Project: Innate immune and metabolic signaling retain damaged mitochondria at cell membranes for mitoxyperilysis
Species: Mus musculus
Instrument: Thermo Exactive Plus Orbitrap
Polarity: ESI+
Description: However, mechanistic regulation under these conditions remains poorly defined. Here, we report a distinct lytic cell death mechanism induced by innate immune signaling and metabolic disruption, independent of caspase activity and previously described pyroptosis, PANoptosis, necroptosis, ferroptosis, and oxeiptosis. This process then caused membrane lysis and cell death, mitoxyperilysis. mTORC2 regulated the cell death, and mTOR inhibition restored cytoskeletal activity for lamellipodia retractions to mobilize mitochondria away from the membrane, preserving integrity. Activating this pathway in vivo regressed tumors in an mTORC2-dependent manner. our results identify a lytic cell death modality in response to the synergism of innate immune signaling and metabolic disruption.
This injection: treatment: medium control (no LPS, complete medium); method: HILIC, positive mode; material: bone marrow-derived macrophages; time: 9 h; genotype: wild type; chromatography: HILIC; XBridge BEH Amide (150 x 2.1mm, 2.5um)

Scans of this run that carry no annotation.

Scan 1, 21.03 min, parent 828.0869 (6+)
344.1269 (97)
355.1612 (49)
415.1648 (49)
424.2188 (40)
442.2298 (49)
525.2676 (31)
543.2791 (40)
544.2079 (100)
585.2518 (41)
619.3029 (39)
643.3046 (30)
656.3613 (37)
657.2918 (36)
785.4021 (39)
787.3284 (36)
916.3690 (42)
1042.5023 (31)
1176.5231 (31)

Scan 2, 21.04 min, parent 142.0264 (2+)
55.0546 (45)
57.0702 (100)
60.0447 (13)
83.0855 (9)
91.6216 (16)
101.0961 (8)
119.0190 (8)
142.0264 (9)

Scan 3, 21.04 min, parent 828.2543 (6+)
344.1270 (90)
355.1608 (59)
368.1922 (36)
415.1641 (55)
424.2187 (59)
442.2294 (45)
514.2627 (35)
525.2680 (34)
543.2803 (42)
544.2079 (100)
585.2516 (53)
619.3044 (44)
625.2929 (36)
656.3606 (32)
785.4023 (35)
787.3258 (38)
831.3924 (34)
916.3674 (37)

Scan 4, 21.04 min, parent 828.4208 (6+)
344.1271 (87)
355.1604 (34)
368.1920 (28)
415.1642 (52)
424.2188 (41)
442.2299 (41)
514.2634 (25)
544.2076 (100)
585.2518 (38)
619.3032 (38)
625.2921 (25)
656.3598 (39)
657.2897 (30)
716.2941 (27)
785.3984 (28)
787.3327 (33)
916.3704 (44)
1043.5018 (25)

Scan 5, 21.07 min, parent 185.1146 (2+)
60.0810 (9)
61.0844 (13)
87.0998 (100)
98.9841 (4)
124.9999 (47)
126.0032 (26)
185.1148 (22)

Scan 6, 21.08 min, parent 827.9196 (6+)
344.1266 (89)
355.1603 (52)
368.1924 (35)
391.1970 (29)
415.1643 (52)
424.2178 (39)
442.2291 (51)
543.2780 (30)
544.2075 (100)
585.2524 (45)
619.3035 (42)
625.2894 (31)
656.3597 (32)
716.2927 (36)
785.4011 (31)
787.3271 (40)
831.3887 (32)
916.3690 (42)

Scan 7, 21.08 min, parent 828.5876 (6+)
344.1267 (81)
355.1603 (32)
368.1922 (31)
415.1642 (61)
424.2190 (42)
442.2293 (56)
525.2678 (32)
544.2081 (100)
545.2106 (32)
585.2522 (33)
619.3044 (34)
625.2913 (37)
656.3599 (37)
785.3991 (44)
787.3303 (43)
916.3689 (36)
917.3720 (33)
1042.5029 (32)

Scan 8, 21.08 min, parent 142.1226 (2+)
55.0546 (42)
57.0702 (100)
60.0446 (14)
83.0855 (15)
101.0961 (6)
142.1227 (15)

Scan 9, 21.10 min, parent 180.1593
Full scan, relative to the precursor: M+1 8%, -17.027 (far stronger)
56.9029 (76)
121.9728 (100)
164.1191 (100)

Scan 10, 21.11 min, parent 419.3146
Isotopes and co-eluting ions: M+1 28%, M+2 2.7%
57.0702 (50)
71.0856 (100)
85.1012 (47)
149.0233 (97)

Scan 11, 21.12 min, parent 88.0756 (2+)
56.0497 (2)
60.0446 (3)
70.0652 (29)
71.0492 (1)
72.9981 (4)
88.0757 (100)

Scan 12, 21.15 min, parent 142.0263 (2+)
55.0546 (48)
57.0702 (100)
60.0446 (15)
83.0855 (15)
101.0961 (8)
119.0190 (7)
142.0266 (7)

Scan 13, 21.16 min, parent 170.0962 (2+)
70.0652 (4)
72.0808 (7)
92.0495 (7)
93.0573 (8)
96.0681 (3)
109.0761 (11)
111.0917 (24)
124.0870 (62)
170.0968 (100)

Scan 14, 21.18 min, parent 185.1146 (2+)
60.0810 (10)
61.0844 (14)
87.0998 (100)
124.9999 (47)
126.0032 (28)
185.1148 (33)

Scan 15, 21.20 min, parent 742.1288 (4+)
207.1128 (22)
209.0921 (23)
213.0870 (64)
226.1186 (100)
240.1343 (35)
244.1289 (54)
261.1555 (23)
318.1116 (21)
344.1270 (22)
401.1505 (17)
530.1914 (50)
531.1962 (15)
531.2567 (16)
569.2561 (24)
643.2745 (15)
658.2884 (14)
773.3108 (18)
886.3557 (32)

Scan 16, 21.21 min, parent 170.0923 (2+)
70.0652 (5)
72.0808 (10)
92.0495 (13)
93.0573 (14)
96.0682 (5)
109.0761 (16)
111.0917 (38)
124.0870 (100)

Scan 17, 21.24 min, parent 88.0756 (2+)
60.0447 (2)
70.0652 (31)
72.9981 (4)
88.0757 (100)

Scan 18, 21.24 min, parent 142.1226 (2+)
55.0546 (43)
57.0702 (100)
60.0447 (11)
83.0855 (12)
101.0962 (10)
119.0191 (11)
142.1227 (15)

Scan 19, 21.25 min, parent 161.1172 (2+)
52.6228 (5)
55.0545 (5)
57.0702 (10)
59.2055 (5)
63.4738 (5)
76.6348 (5)
77.8528 (5)
87.0441 (100)
89.9248 (5)
91.0545 (6)
91.7026 (5)
97.6601 (5)
105.0699 (8)
111.3001 (5)
119.0858 (10)
133.0650 (26)
133.1013 (8)
151.0618 (6)

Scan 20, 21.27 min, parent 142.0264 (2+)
55.0546 (49)
57.0702 (100)
60.0447 (19)
83.0855 (11)
91.6219 (9)
101.0961 (8)
119.0192 (8)

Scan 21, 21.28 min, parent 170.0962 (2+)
70.0653 (3)
72.0808 (7)
92.0495 (8)
93.0573 (9)
109.0761 (10)
111.0918 (26)
124.0871 (60)
170.0968 (100)

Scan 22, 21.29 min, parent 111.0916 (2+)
55.0182 (2)
55.0546 (4)
68.0496 (2)
68.9972 (17)
69.0700 (9)
70.0652 (15)
82.0526 (9)
83.0604 (15)
84.0638 (2)
93.0700 (2)
94.0481 (2)
111.0917 (100)

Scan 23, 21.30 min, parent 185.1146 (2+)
60.0810 (10)
61.0844 (13)
87.0998 (100)
124.9999 (46)
126.0032 (26)
185.1149 (40)

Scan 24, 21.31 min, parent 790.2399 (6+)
519.2892 (59)
530.1923 (63)
569.2566 (32)
605.5500 (40)
648.3304 (33)
776.3881 (60)
787.9037 (46)
886.3582 (54)
905.4312 (100)
906.4332 (37)
1018.5173 (64)
1019.5174 (32)
1119.5641 (81)
1120.5670 (50)
1248.6071 (78)
1249.6121 (33)
1574.8038 (79)
1575.8074 (61)

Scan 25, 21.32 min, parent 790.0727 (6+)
519.2890 (57)
530.1917 (54)
569.2553 (34)
605.5507 (36)
648.3297 (29)
773.3135 (29)
776.3879 (64)
788.4040 (28)
886.3590 (58)
905.4301 (100)
906.4342 (37)
1018.5156 (50)
1119.5638 (89)
1120.5686 (43)
1248.6085 (74)
1249.6086 (42)
1574.8031 (81)
1575.8080 (55)

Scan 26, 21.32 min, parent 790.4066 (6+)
519.2890 (66)
530.1919 (49)
569.2571 (45)
605.5500 (53)
773.3116 (29)
776.3873 (76)
787.9023 (31)
788.4025 (34)
886.3597 (57)
905.4310 (100)
906.4357 (42)
1018.5171 (39)
1119.5645 (80)
1120.5670 (45)
1248.6094 (65)
1249.6085 (39)
1574.8032 (66)
1575.8065 (67)

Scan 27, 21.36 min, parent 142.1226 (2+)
55.0546 (56)
57.0702 (100)
60.0447 (16)
83.0856 (11)
101.0960 (9)
119.0190 (9)
142.1227 (15)

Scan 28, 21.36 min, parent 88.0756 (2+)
56.0498 (1)
60.0447 (3)
70.0652 (26)
72.9982 (4)
88.0757 (100)

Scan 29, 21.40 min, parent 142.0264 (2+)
55.0546 (41)
57.0702 (100)
60.0446 (14)
83.0856 (10)
119.0191 (6)

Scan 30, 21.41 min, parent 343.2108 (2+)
57.0702 (15)
70.0652 (7)
111.0076 (5)
139.0027 (100)
157.0132 (94)
175.1190 (12)
255.1452 (4)
343.2084 (6)

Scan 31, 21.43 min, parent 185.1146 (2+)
60.0810 (7)
61.0844 (15)
87.0998 (100)
124.9999 (44)
126.0032 (26)
185.1148 (48)

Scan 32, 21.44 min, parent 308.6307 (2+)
61.0287 (21)
69.0336 (19)
76.0216 (52)
84.0444 (20)
84.0808 (11)
85.0284 (100)
91.0390 (25)
97.0284 (29)
127.0390 (26)
128.0706 (60)
130.0500 (12)
145.0496 (13)
145.0972 (37)
162.0220 (34)
179.0485 (16)
238.1184 (33)
256.1289 (25)
274.1395 (40)

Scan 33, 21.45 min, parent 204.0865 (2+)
61.0287 (10)
84.0444 (76)
84.0808 (98)
96.0443 (9)
98.0601 (13)
109.0285 (4)
126.0550 (91)
129.1024 (8)
130.0863 (13)
138.0550 (100)
141.1023 (61)
144.0656 (42)
168.0655 (9)
186.0764 (4)
187.1076 (7)

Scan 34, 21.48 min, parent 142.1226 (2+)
55.0546 (53)
57.0702 (100)
60.0446 (12)
83.0855 (13)
101.0961 (8)
119.0190 (9)
142.1228 (11)

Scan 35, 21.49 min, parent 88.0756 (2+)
60.0447 (3)
70.0652 (30)
71.0492 (1)
72.9981 (5)
88.0757 (100)

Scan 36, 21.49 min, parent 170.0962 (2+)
70.0652 (4)
72.0808 (9)
92.0495 (9)
93.0573 (8)
109.0761 (10)
111.0917 (22)
124.0870 (65)
170.0968 (100)

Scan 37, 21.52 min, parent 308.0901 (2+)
58.9953 (6)
76.0216 (100)
84.0444 (32)
85.0284 (5)
116.0165 (17)
130.0500 (21)
142.0323 (8)
144.0114 (18)
145.0972 (5)
162.0220 (52)
170.0270 (7)
179.0485 (18)
233.0592 (8)
245.0592 (4)

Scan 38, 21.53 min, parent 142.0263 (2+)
55.0546 (48)
57.0702 (100)
60.0446 (16)
83.0855 (14)
101.0962 (8)
119.0190 (14)
142.0264 (4)

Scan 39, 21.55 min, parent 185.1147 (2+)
60.0810 (11)
61.0844 (12)
87.0998 (100)
98.9841 (4)
124.9999 (44)
126.0032 (30)
185.1149 (60)

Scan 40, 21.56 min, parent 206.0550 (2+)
84.0808 (6)
86.0964 (35)
91.6222 (15)
116.0530 (7)
146.9818 (100)
206.0554 (14)

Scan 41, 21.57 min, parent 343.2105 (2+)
57.0702 (13)
111.0078 (7)
139.0027 (100)
157.0133 (90)

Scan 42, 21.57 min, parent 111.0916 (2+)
55.0181 (2)
55.0545 (4)
68.0495 (1)
68.9972 (14)
69.0700 (9)
70.0652 (15)
82.0526 (8)
83.0604 (13)
84.0638 (2)
93.0699 (2)
94.0481 (2)
111.0917 (100)

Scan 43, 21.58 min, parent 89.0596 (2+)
58.0290 (3)
62.1471 (3)
65.1117 (3)
72.0444 (14)
72.0808 (12)
85.4292 (3)
89.0597 (100)
98.9356 (3)

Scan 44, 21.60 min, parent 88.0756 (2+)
60.0447 (3)
70.0652 (29)
71.0492 (1)
72.9982 (3)
88.0757 (100)

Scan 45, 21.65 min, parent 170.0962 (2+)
68.0497 (3)
70.0652 (3)
72.0808 (6)
92.0495 (8)
93.0573 (7)
96.0681 (2)
109.0761 (9)
111.0917 (19)
124.0870 (57)
170.0968 (100)

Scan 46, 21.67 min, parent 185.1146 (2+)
60.0810 (9)
61.0844 (12)
86.0963 (4)
87.0998 (100)
124.9999 (49)
126.0032 (31)
185.1149 (88)

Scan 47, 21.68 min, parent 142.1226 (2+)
55.0546 (42)
57.0702 (100)
60.0447 (13)
83.0856 (12)
101.0962 (7)
119.0191 (14)
142.1227 (17)

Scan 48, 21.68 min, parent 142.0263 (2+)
55.0546 (40)
57.0702 (100)
60.0446 (9)
83.0856 (11)
101.0962 (9)
119.0191 (16)

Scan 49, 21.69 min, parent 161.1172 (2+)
55.5684 (6)
57.0702 (13)
61.9598 (7)
72.0808 (10)
80.5182 (7)
85.9023 (6)
87.0441 (100)
96.2442 (7)
100.3305 (7)
105.0701 (7)
106.1952 (7)
119.0855 (12)
119.8946 (7)
126.3227 (7)
133.0651 (16)
133.1015 (10)
135.8982 (7)
143.8599 (7)

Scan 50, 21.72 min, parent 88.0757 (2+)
56.0498 (1)
60.0446 (2)
70.0652 (28)
71.0492 (2)
72.9982 (3)
88.0757 (100)

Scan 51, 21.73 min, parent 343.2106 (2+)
57.0702 (13)
111.0077 (6)
139.0027 (100)
157.0132 (88)

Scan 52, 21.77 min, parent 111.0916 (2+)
55.0182 (1)
55.0546 (3)
68.0496 (2)
68.9972 (13)
69.0700 (9)
70.0652 (15)
82.0526 (7)
83.0604 (10)
84.0637 (2)
93.0700 (1)
94.0481 (2)
111.0917 (100)

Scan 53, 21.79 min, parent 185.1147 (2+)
60.0810 (9)
61.0844 (10)
87.0998 (76)
124.9999 (35)
126.0032 (21)
129.0184 (5)
185.1149 (100)

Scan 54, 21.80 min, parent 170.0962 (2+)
70.0653 (3)
72.0808 (4)
92.0495 (7)
93.0573 (8)
109.0761 (9)
111.0917 (20)
124.0870 (51)
170.0968 (100)

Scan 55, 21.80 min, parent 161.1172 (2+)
56.1848 (5)
57.0701 (6)
64.1736 (4)
64.3852 (4)
72.0808 (8)
87.0441 (100)
91.1986 (4)
92.3384 (4)
99.3191 (5)
105.0700 (12)
116.6397 (5)
119.0856 (19)
123.8278 (5)
126.4859 (5)
133.0648 (8)
133.1014 (5)
137.8660 (5)
153.6254 (6)

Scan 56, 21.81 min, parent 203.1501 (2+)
58.0654 (7)
70.0652 (47)
71.0605 (17)
72.0809 (9)
84.0808 (11)
88.0870 (32)
112.1121 (97)
115.0866 (11)
116.0707 (65)
129.1387 (100)
133.0973 (9)
158.1289 (22)
172.1081 (18)
203.1505 (51)

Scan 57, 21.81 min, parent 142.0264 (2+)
55.0546 (40)
57.0702 (100)
60.0447 (19)
83.0855 (12)
119.0190 (25)
142.0265 (8)

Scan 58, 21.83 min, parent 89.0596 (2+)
54.7018 (2)
55.9495 (2)
58.0290 (4)
58.0654 (2)
59.4208 (2)
60.7463 (2)
68.3668 (3)
68.9099 (2)
70.8257 (2)
72.0445 (5)
72.0809 (3)
73.7491 (2)
76.0893 (2)
77.4717 (2)
80.0586 (3)
89.0598 (100)
102.6180 (2)
108.7565 (3)

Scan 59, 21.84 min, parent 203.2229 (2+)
58.0654 (7)
70.0652 (64)
71.0605 (21)
72.0808 (11)
84.0808 (11)
88.0870 (48)
112.1121 (96)
115.0867 (14)
116.0707 (83)
129.1387 (100)
133.0973 (14)
158.0925 (8)
158.1289 (34)
172.1081 (18)
203.2227 (5)

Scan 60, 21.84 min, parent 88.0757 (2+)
60.0447 (3)
70.0652 (28)
72.9981 (4)
88.0758 (100)
